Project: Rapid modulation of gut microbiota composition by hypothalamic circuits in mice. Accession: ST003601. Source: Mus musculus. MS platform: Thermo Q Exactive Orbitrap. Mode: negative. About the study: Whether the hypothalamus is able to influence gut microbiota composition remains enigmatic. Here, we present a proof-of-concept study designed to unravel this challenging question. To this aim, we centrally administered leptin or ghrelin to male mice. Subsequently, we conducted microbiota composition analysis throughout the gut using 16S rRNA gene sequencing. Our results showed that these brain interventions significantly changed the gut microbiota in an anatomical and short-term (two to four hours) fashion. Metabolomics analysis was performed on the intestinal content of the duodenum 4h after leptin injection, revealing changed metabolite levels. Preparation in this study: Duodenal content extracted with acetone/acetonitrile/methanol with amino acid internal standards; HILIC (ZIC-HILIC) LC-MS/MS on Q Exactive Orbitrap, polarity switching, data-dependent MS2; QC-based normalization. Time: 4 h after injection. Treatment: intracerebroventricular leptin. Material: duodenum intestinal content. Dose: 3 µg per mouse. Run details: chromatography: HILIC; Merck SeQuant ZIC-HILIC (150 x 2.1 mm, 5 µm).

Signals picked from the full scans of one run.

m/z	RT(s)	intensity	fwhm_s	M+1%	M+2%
349.1367	846	1.8e5	13	-	-
376.1474	846	1.5e5	26	-	-
217.9923	846	1.5e5	42	-	-
357.2509	846	1.1e5	16	-	-
92.0107	846	8.2e4	68	-	-
142.9829	846	8.0e4	45	-	-
224.0416	846	7.2e4	52	-	-
276.0833	846	5.8e4	13	-	-
115.0161	846	5.2e4	32	-	-
127.0049	846	4.4e4	29	-	-
249.9423	846	4.3e4	48	-	-
114.0208	846	4.3e4	90	-	-
154.9293	846	4.2e4	42	-	-
82.9546	846	4.1e4	45	-	-
148.9712	846	3.9e4	32	-	-
197.0228	846	3.7e4	52	-	-
236.0052	846	3.6e4	45	-	-
188.9339	846	3.5e4	45	-	-
162.9410	846	3.5e4	26	-	-
389.2236	846	2.4e4	29	-	-
377.1316	849	2.2e5	13	-	-
207.9193	849	3.8e4	48	-	-
213.1248	849	3.3e4	26	-	-
558.0642	849	2.7e4	16	-	-
218.0787	852	4.1e5	16	-	-
183.0002	852	5.6e4	19	-	-
235.9265	852	5.5e4	26	-	-
107.9951	852	5.1e4	55	-	-
125.0005	852	3.6e4	32	-	-
190.0551	852	3.6e4	32	-	-
118.0060	852	3.2e4	36	-	-
565.0481	856	8.4e4	13	-	-
194.9250	856	4.6e4	119	-	-
139.0049	856	4.5e4	55	-	-
166.0156	856	2.5e4	36	-	-
91.0276	859	3.7e5	55	-	-
248.9220	859	2.1e5	55	-	-
180.9739	859	1.5e5	55	-	-
182.9823	859	1.4e5	87	-	-
164.8371	859	1.1e5	29	-	-
149.0480	859	1.1e5	126	-	-
197.9638	859	8.1e4	39	-	-
368.1944	859	6.5e4	26	-	-
103.0048	859	5.6e4	100	-	-
214.8805	859	5.3e4	36	-	-
221.9033	859	5.1e4	52	-	-
181.9385	859	4.7e4	32	-	-
180.9006	859	4.7e4	42	-	-
170.8718	859	3.2e4	32	-	-
200.0939	859	3.0e4	45	-	-
162.8402	862	3.4e5	32	-	-
235.9539	862	3.1e5	42	-	-
160.8431	862	3.1e5	39	-	-
187.8617	862	2.5e5	32	-	-
189.8588	862	1.8e5	32	-	-
119.9482	862	1.5e5	42	-	-
66.0097	862	1.1e5	29	-	-
208.9352	862	1.1e5	42	-	-
172.9588	862	1.1e5	45	-	-
102.9577	862	9.7e4	52	-	-
116.9299	862	9.0e4	55	-	-
248.9605	862	7.2e4	45	-	-
164.9485	862	6.5e4	36	-	-
233.9304	862	5.7e4	55	-	-
255.0292	862	5.0e4	52	-	-
84.0097	862	4.4e4	48	-	-
121.9453	862	4.4e4	42	-	-
236.9537	862	3.9e4	45	-	-
124.0164	862	3.4e4	55	-	-
116.9084	862	3.3e4	48	-	-
267.1460	865	4.1e5	13	-	-
68.9958	865	4.0e5	36	-	-
90.9815	865	3.8e5	16	-	-
129.9770	865	3.5e5	52	-	-
404.1426	865	2.5e5	13	-	-
134.8662	865	2.1e5	61	-	-
338.1834	865	1.6e5	10	-	-
182.9973	865	1.5e5	161	-	-
275.0997	865	1.2e5	19	-	-
203.9373	865	9.2e4	52	-	-
91.0194	865	7.0e4	58	-	-
340.1416	865	5.8e4	13	-	-
514.2836	865	4.7e4	55	-	-
156.0675	865	3.7e4	65	-	-
285.1025	869	2.5e5	13	-	-
267.9527	869	5.4e4	32	-	-
156.0063	869	5.1e4	48	-	-
183.0559	869	2.5e4	61	-	-
162.0571	869	2.5e4	29	-	-
182.9233	869	2.4e4	26	-	-
132.0679	872	3.1e4	61	-	-
90.9806	875	3.2e5	13	-	-
91.0175	875	9.0e4	61	-	-
98.0256	875	4.5e4	81	-	-
227.1405	875	3.5e4	42	-	-
78.9592	875	3.4e4	26	-	-
411.1304	878	7.3e5	16	14	-
273.0200	878	4.0e5	29	-	-
218.0360	878	1.9e5	32	-	-
296.0516	878	1.9e5	32	-	-
594.1960	878	1.9e5	13	-	-
122.9866	878	1.5e5	19	-	-
274.0694	878	1.4e5	16	-	-
317.0100	878	1.2e5	19	-	-
280.0354	878	6.7e4	29	-	-
507.1178	878	6.1e4	13	-	-
192.0676	878	4.1e4	26	-	-
245.0543	881	2.8e5	32	-	-
133.0205	881	8.4e4	29	-	-
133.0102	881	7.3e4	32	-	-
310.9318	881	6.6e4	58	-	-
78.9583	881	5.1e4	29	-	-
428.1208	881	5.1e4	26	-	-
137.0467	881	3.3e4	19	-	-
227.0776	881	2.9e4	61	-	-
116.0729	885	3.6e5	13	-	-
88.0411	885	2.8e5	13	-	-
220.0329	885	6.1e4	23	-	-
272.0902	885	5.5e4	29	-	-
88.9886	885	5.0e4	55	-	-
210.0706	885	3.4e4	26	-	-
281.2487	885	3.2e4	68	-	-
267.1459	888	3.9e5	13	-	-
306.0412	888	3.3e4	29	-	-
364.0391	891	4.2e4	32	-	-
253.1306	894	3.9e5	13	-	-
354.1785	894	2.5e5	10	-	-
155.0474	894	1.8e5	74	-	-
320.1728	894	1.1e5	16	-	-
129.0318	894	3.5e4	39	-	-
313.0420	894	3.2e4	29	-	-
243.0097	894	3.0e4	19	-	-
200.0937	894	2.8e4	19	-	-
159.0616	894	2.4e4	23	-	-
146.9672	898	8.3e5	16	-	-
158.9796	898	7.0e5	16	-	-
68.9958	898	4.2e5	19	-	-
88.0412	898	2.7e5	13	-	-
116.0730	898	2.6e5	13	-	-
372.2253	898	1.5e5	13	-	-
182.9829	898	1.2e5	26	-	-
329.2197	898	1.2e5	19	-	-
135.0519	898	3.6e4	39	-	-
164.0293	898	3.4e4	32	-	-
249.9423	898	3.2e4	23	-	-
455.2259	901	1.2e5	10	-	-
393.2147	901	1.1e5	13	-	-
255.0293	901	6.8e4	29	-	-
453.3048	901	3.5e4	35	-	-
174.1000	901	2.7e4	23	-	-
216.9098	904	5.9e5	13	-	-
132.8691	904	4.7e5	80	-	-
174.9384	904	4.1e5	13	-	-
164.9485	904	3.6e5	19	-	-
98.9569	904	3.0e5	13	-	-
158.0581	904	2.9e5	295	-	-
280.0261	904	2.8e5	16	-	-
377.9938	904	1.9e5	10	-	-
181.9387	904	1.5e5	23	-	-
136.8643	904	1.5e5	80	-	-
187.9425	904	1.4e5	29	-	-
232.9318	904	1.3e5	26	25	-
124.9852	904	1.0e5	13	-	-
210.9410	904	9.7e4	23	-	-
196.8855	904	8.3e4	16	-	-
232.9228	904	8.1e4	45	-	-
191.0206	904	7.7e4	10	-	-
400.2789	904	7.6e4	58	-	-
233.9304	904	5.8e4	32	-	-
348.0139	904	5.4e4	19	-	-
159.9663	904	5.1e4	19	-	-
217.1198	904	3.1e4	32	-	-
68.9958	907	4.1e5	23	-	-
134.8664	907	2.5e5	74	-	-
175.0257	907	2.1e5	42	-	-
292.1666	907	1.6e5	16	-	-
248.9220	907	1.6e5	29	-	-
164.9359	907	9.8e4	19	-	-
154.9199	907	6.5e4	26	-	-
246.9876	907	6.0e4	42	-	-
121.0056	907	3.6e4	58	-	-
90.9815	911	3.8e5	29	-	-
186.9302	911	4.8e4	32	-	-
286.1881	914	1.3e5	35	-	-
163.0412	914	4.4e4	196	-	-
113.0499	914	4.4e4	113	-	-
73.9707	914	3.7e4	244	-	-
182.9233	914	3.2e4	48	-	-
220.9627	917	4.9e4	161	-	-
197.0230	917	4.1e4	90	-	-
342.0448	917	3.7e4	52	-	-
192.9295	920	1.7e5	55	-	-
235.9263	920	1.0e5	23	-	-
146.9245	920	7.2e4	19	-	-
141.8690	920	5.7e4	45	-	-
236.9538	923	2.4e4	35	-	-
86.0000	927	2.5e5	337	-	-
329.2195	927	1.3e5	13	-	-
148.9507	927	8.4e4	48	-	-
138.0321	927	4.1e4	90	-	-
